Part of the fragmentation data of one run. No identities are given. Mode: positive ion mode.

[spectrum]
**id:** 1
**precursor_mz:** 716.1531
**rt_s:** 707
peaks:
477.3055(0.04)
577.5126(0.08)
716.1511(1.00)

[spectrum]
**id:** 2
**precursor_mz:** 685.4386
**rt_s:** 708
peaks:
682.4506(0.01)
685.4377(1.00)

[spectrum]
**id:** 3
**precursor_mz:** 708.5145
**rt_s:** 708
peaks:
439.2033(0.12)
495.2677(0.65)
496.2691(0.15)
497.2721(0.04)
551.3312(0.78)
552.3338(0.31)
553.3346(0.09)
607.3939(1.00)
608.3975(0.34)
609.4000(0.11)
663.4555(0.94)
664.4579(0.39)
665.4563(0.11)
708.5117(0.04)

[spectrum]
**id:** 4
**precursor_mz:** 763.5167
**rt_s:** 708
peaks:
101.0717(1.00)
184.0758(0.02)
236.1530(0.03)
498.3869(0.05)
718.7341(0.02)
760.1879(0.04)
760.6067(0.14)
761.6237(0.07)

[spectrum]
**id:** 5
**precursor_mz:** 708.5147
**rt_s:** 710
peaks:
439.2070(0.11)
440.2079(0.04)
495.1935(0.04)
495.2657(0.65)
496.2708(0.23)
551.3315(0.82)
552.3325(0.34)
553.3342(0.05)
607.3934(1.00)
608.3991(0.39)
609.3993(0.09)
663.4554(0.86)
664.4622(0.40)
665.4646(0.12)

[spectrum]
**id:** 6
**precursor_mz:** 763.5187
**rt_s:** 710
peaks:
59.0614(0.03)
101.0713(1.00)
102.0708(0.04)
498.3757(0.12)
499.3811(0.04)
607.3939(0.04)
760.6090(0.17)
761.6146(0.11)

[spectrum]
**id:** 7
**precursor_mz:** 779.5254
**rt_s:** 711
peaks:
115.0886(0.07)
184.0703(0.26)
607.3943(0.08)
621.4149(0.08)
663.4485(0.14)
779.5225(1.00)

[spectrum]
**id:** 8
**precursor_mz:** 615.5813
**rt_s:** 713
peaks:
615.4357(0.02)
615.5814(1.00)

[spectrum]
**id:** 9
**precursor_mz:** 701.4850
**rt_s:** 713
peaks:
698.4529(0.07)
698.9526(0.09)
699.4528(0.11)
699.5867(0.06)
701.4774(1.00)

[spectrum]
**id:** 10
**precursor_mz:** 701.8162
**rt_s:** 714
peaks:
698.4489(0.05)
698.9485(0.06)
701.8126(1.00)

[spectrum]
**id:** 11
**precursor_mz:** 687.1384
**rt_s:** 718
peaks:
380.2501(0.02)
409.2674(0.03)
438.2924(0.06)
467.3135(0.02)
496.3342(0.03)
505.3230(0.02)
525.3472(0.02)
621.4156(0.03)
670.7704(0.02)
671.1128(0.02)
671.4404(0.02)
679.4782(0.02)
685.4390(0.35)
687.1362(1.00)

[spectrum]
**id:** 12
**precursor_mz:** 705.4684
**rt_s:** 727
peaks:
394.2419(0.09)
417.2455(0.07)
452.2860(0.06)
481.8069(0.06)
551.3284(0.06)
568.3787(0.06)
607.3842(0.07)
649.4135(0.06)
705.4685(1.00)

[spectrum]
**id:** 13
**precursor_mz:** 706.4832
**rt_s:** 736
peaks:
380.2343(0.05)
409.2668(0.04)
447.3030(0.04)
496.3262(0.04)
525.3569(0.03)
621.4177(0.04)
706.4841(1.00)

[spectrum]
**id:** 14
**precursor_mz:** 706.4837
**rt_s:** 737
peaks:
117.0891(0.04)
244.1710(0.03)
313.1977(0.03)
380.2448(0.03)
438.2951(0.04)
447.2837(0.05)
467.3115(0.04)
496.3152(0.04)
525.3534(0.04)
622.4233(0.05)
706.4836(1.00)

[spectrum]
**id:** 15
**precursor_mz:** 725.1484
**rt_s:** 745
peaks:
417.2477(0.05)
423.2631(0.06)
475.2814(0.05)
481.8145(0.05)
685.4331(0.28)
686.4333(0.05)
707.4573(0.04)
709.8082(0.04)
711.0035(0.05)
721.8383(0.05)
722.4858(0.07)
722.6012(0.04)
722.7238(0.05)
725.1466(1.00)

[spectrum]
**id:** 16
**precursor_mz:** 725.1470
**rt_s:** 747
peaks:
685.4351(0.22)
686.4335(0.12)
707.4499(0.07)
709.4795(0.06)
709.8213(0.09)
721.9767(0.08)
722.2342(0.09)
722.4844(0.08)
722.6108(0.08)
725.1443(1.00)

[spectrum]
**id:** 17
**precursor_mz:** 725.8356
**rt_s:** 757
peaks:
380.2464(0.05)
685.4357(0.22)
686.4468(0.08)
722.5867(0.05)
725.8306(1.00)

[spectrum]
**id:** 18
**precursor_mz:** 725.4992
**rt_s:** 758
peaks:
351.2293(0.07)
438.2833(0.09)
685.4371(0.33)
686.4365(0.13)
723.5814(0.06)
725.4973(1.00)

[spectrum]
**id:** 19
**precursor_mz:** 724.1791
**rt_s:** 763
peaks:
117.0936(0.27)
389.2476(0.29)
525.3587(0.30)
554.3709(0.32)
679.4653(0.28)
685.4367(1.00)
686.4343(0.28)
722.5956(0.27)

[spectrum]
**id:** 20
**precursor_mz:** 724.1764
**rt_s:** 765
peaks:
438.2965(0.39)
467.3124(0.52)
685.4362(1.00)
721.4745(0.44)

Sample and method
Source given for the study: food metagenome
Mass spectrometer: maXis
Preparation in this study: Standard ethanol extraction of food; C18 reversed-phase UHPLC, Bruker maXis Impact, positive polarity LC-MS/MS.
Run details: extract: ethanol; method: C18 RP-UHPLC, maXis Impact, positive LC-MS/MS; material: White_potato_french_fries_NS_as_to_from_fresh_or_frozen
Dataset: GFOP - Food - Plate13 complex
